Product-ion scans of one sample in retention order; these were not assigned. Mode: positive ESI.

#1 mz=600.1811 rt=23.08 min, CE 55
strong (>30%): 173.083 122.389 114.995 74.338 133.635 156.668 131.239 54.548

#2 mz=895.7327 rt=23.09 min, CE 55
strong (>30%): 277.245 576.663 427.356 189.888 83.101

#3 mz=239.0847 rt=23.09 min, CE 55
strong (>30%): 209.806 234.496 61.888 105.961 164.565 86.536 50.872

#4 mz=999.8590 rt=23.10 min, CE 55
strong (>30%): 766.548 918.045 653.406 472.929 562.903 582.196 492.150 91.988

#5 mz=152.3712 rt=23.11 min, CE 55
strong (>30%): 56.293 71.661

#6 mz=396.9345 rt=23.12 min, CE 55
strong (>30%): 390.935 358.125 104.125 216.959 74.007 123.844

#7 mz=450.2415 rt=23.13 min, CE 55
strong (>30%): 282.974 319.272 241.950 101.282 71.419 64.845

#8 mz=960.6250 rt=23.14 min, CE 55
strong (>30%): 146.146 83.117 153.099 69.954

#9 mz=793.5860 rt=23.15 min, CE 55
strong (>30%): 310.111 380.517 112.820 65.301 110.475 57.008 79.507

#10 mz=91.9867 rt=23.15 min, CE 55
strong (>30%): 76.809 50.172 54.548

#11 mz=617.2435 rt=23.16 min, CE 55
strong (>30%): 248.799 262.325 398.966 89.913 307.253 60.038

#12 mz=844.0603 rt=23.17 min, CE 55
strong (>30%): 240.850 710.570 339.433 243.498 99.678 117.171 99.864 97.461 67.834

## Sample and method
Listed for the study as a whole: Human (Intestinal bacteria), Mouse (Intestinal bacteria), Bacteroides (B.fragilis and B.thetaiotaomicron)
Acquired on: Thermo Q-Exactive HF
Method: Fmoc-derivatization-LC-HRMS
Time: 24 h
Material: microbial cells
Treatment: 13C-labelled inulin tracer
Sample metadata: sample source: Human feces
Title: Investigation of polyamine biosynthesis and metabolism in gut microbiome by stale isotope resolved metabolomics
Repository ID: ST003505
